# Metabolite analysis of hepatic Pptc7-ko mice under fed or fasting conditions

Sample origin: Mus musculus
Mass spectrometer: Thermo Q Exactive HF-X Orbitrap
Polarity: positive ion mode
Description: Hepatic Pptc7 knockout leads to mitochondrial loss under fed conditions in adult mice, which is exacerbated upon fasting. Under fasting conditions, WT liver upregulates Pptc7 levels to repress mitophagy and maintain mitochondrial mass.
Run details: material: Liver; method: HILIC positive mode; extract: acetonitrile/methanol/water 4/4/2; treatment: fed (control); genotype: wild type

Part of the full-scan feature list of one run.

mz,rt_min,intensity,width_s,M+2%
337.1044,0.63,9.2e5,5,-
212.1491,0.63,7.0e5,5,-
304.2848,0.63,6.6e5,4,-
268.9982,0.63,5.2e5,4,-
339.1708,0.63,4.7e5,4,-
282.2038,0.63,3.8e5,4,-
812.4462,0.63,3.7e5,6,-
375.1685,0.63,3.5e5,4,-
272.2946,0.63,3.2e5,8,-
456.1689,0.63,3.1e5,8,-
319.3036,0.63,2.8e5,7,-
395.1675,0.63,2.8e5,7,-
571.2321,0.63,2.7e5,6,-
374.3625,0.63,2.7e5,5,-
362.3262,0.63,2.7e5,4,-
238.1777,0.63,2.7e5,4,-
140.0685,0.63,2.6e5,3,-
151.0964,0.64,2.5e6,6,-
376.3184,0.64,7.9e5,9,-
248.0383,0.64,6.3e5,6,-
808.4818,0.64,5.4e5,3,-
403.2930,0.64,5.2e5,7,-
202.9692,0.64,4.7e5,7,-
431.3243,0.64,4.5e5,7,-
189.0523,0.64,4.3e5,6,-
222.0548,0.64,4.1e5,4,-
806.5047,0.64,3.4e5,6,-
83.0609,0.64,2.5e6,2,-
290.2687,0.64,2.3e6,4,-
199.9989,0.64,1.9e6,6,-
279.2041,0.64,1.9e6,7,-
181.0284,0.64,1.8e6,5,-
186.9953,0.64,1.4e6,6,-
165.0508,0.64,1.2e6,5,-
284.2006,0.64,1.1e6,3,-
858.5246,0.64,9.1e5,7,-
471.3062,0.64,8.4e5,3,-
252.1569,0.64,6.9e5,6,-
121.0319,0.64,6.8e5,5,-
499.4465,0.64,6.8e5,5,-
760.4874,0.64,5.6e5,6,-
784.4830,0.64,4.4e5,4,-
243.1202,0.64,3.2e5,4,-
280.1883,0.64,3.1e5,4,-
804.4888,0.64,3.0e5,4,-
810.5004,0.64,2.8e5,5,-
390.2976,0.64,2.3e5,14,-
473.2645,0.65,3.3e6,8,-
802.4766,0.65,8.3e5,7,-
851.3967,0.65,7.9e5,5,-
199.0011,0.65,7.0e5,6,-
589.3266,0.65,6.0e5,8,-
854.5677,0.65,4.9e5,6,-
260.1289,0.65,4.2e5,4,-
646.2652,0.65,3.6e5,4,-
284.9723,0.65,3.4e5,5,-
200.9967,0.65,2.9e5,4,-
487.3865,0.65,2.8e5,4,-
808.5785,0.65,2.3e5,5,-
146.0188,0.66,2.7e6,8,-
812.5167,0.66,1.0e6,7,-
554.2587,0.66,9.6e5,8,-
104.1074,0.66,8.6e5,13,-
294.0226,0.66,8.1e5,6,-
374.3028,0.66,6.7e5,7,-
275.2774,0.66,6.0e5,8,-
790.4690,0.66,3.7e5,9,-
480.2442,0.66,2.9e5,9,-
461.3623,0.66,2.8e5,5,-
576.3315,0.66,2.6e5,4,-
569.2298,0.67,2.1e6,9,-
124.0869,0.67,1.8e6,22,-
421.3170,0.67,1.5e6,8,-
107.9672,0.67,1.1e6,13,-
316.2117,0.67,9.9e5,7,-
256.2632,0.67,9.1e5,4,-
120.9664,0.67,8.5e5,15,-
199.9907,0.67,6.1e5,8,-
123.1462,0.67,5.6e5,6,-
158.9640,0.67,5.0e5,7,-
646.3713,0.67,4.0e5,7,-
211.0828,0.67,2.9e5,8,-
154.0863,0.67,2.6e5,11,-
911.5548,0.67,2.6e5,3,-
164.0739,0.68,1.4e6,5,-
123.3901,0.68,1.3e6,7,-
122.7223,0.68,1.2e6,5,-
712.3011,0.68,7.7e5,8,-
775.4994,0.68,6.1e5,11,-
654.3252,0.68,5.3e5,9,-
457.3500,0.68,3.9e5,7,-
500.4501,0.68,3.7e5,4,-
316.2844,0.68,2.4e5,11,-
83.0609,0.69,2.3e6,2,-
96.0448,0.69,3.8e5,17,-
106.0460,0.69,3.5e5,7,-
128.0705,0.69,3.0e5,5,-
638.3460,0.69,2.9e5,7,-
123.1436,0.70,3.0e6,9,-
407.3015,0.70,6.5e5,14,-
165.0851,0.70,5.6e5,17,-
502.2795,0.70,5.5e5,8,-
528.2706,0.70,3.3e5,16,-
194.0093,0.70,2.6e5,11,-
326.3054,0.70,2.5e5,10,-
446.2536,0.71,2.0e6,8,-
653.3221,0.71,1.0e6,9,-
708.5124,0.71,7.9e5,8,-
498.3070,0.71,6.2e5,7,-
467.0881,0.71,2.8e5,2,-
662.3451,0.71,2.6e5,7,-
237.1233,0.71,2.4e5,2,-
317.2124,0.72,2.6e5,5,-
124.0759,0.72,2.6e5,14,-
584.2622,0.72,2.4e5,4,-
666.4635,0.72,2.4e5,7,-
285.1993,0.72,2.2e5,6,-
79.0218,0.73,2.3e6,4,-
122.9663,0.74,2.4e6,7,-
599.3903,0.74,1.4e6,5,-
119.0605,0.74,1.1e6,11,-
614.4832,0.74,2.3e5,14,-
300.7003,0.75,4.1e5,5,-
137.0708,0.75,2.6e5,10,-
146.1175,0.76,1.5e6,4,-
324.2257,0.77,6.0e5,3,-
259.2016,0.77,3.2e5,3,-
83.0609,0.78,2.3e6,7,-
385.2733,0.78,6.8e5,6,-
367.3318,0.78,6.4e5,4,-
132.1021,0.78,4.8e5,5,-
184.0605,0.78,2.9e5,6,-
294.0226,0.79,1.1e6,4,-
219.1129,0.80,1.0e6,4,-
136.9400,0.80,6.8e5,13,-
202.0861,0.80,4.7e5,2,-
123.1261,0.80,3.9e5,7,-
471.4156,0.80,2.4e5,8,-
475.3497,0.80,2.3e5,7,-
122.9839,0.81,7.0e5,5,-
218.9431,0.81,2.7e5,27,-
373.3424,0.81,2.3e5,3,-
253.1216,0.82,1.6e6,5,-
469.3273,0.82,5.3e5,6,-
460.3785,0.82,4.5e5,5,-
727.4650,0.82,3.2e5,8,-
457.3270,0.82,2.9e5,2,-
163.0866,0.82,2.7e5,4,-
254.2113,0.83,1.0e6,10,-
272.2218,0.83,9.6e5,10,-
294.2039,0.83,8.0e5,5,-
659.3899,0.83,5.0e5,2,-
443.3841,0.83,3.7e5,7,-
214.1800,0.84,1.6e6,5,-
233.0786,0.84,7.8e5,5,-
232.1907,0.84,5.5e5,5,-
196.0968,0.85,2.8e6,5,-
123.3904,0.85,1.1e6,5,-
212.1492,0.85,6.5e5,5,-
136.0756,0.85,3.5e5,4,-
721.5064,0.86,1.1e6,9,-
122.7219,0.86,9.9e5,3,-
226.0565,0.86,8.3e5,4,-
223.1415,0.86,5.8e5,6,-
726.4614,0.86,5.6e5,18,-
162.1124,0.86,5.3e5,6,-
446.3619,0.86,5.3e5,3,-
709.5148,0.86,4.2e5,6,-
610.3010,0.86,4.0e5,3,-
358.2222,0.86,3.0e5,2,-
339.2893,0.86,3.0e5,5,-
912.5395,0.86,2.6e5,5,-
132.0480,0.86,2.4e5,2,-
644.4936,0.86,2.3e5,13,-
177.1121,0.86,2.3e5,6,-
499.3106,0.86,2.3e5,6,-
201.1597,0.86,2.3e5,5,-
248.0386,0.87,1.3e6,5,-
122.9688,0.87,8.8e5,6,-
928.6179,0.87,5.8e5,4,-
694.4955,0.87,4.8e5,16,-
258.2063,0.87,4.7e5,5,-
337.2735,0.87,4.2e5,5,-
189.0523,0.87,3.4e5,5,-
151.0964,0.88,2.4e6,5,-
123.7546,0.88,3.3e5,5,-
143.0815,0.88,3.1e5,8,-
165.1135,0.88,2.3e5,15,-
256.1752,0.89,2.7e6,4,-
119.0606,0.89,1.5e6,5,-
79.0419,0.89,9.5e5,16,-
277.1046,0.89,9.3e5,4,-
168.1231,0.89,6.7e5,6,-
122.3623,0.89,4.1e5,5,-
301.1192,0.89,2.6e5,2,-
122.0475,0.89,2.5e5,9,-
80.0500,0.89,2.0e6,17,-
267.1758,0.89,1.2e6,5,-
317.2796,0.89,8.6e5,6,-
125.0708,0.89,8.5e5,9,-
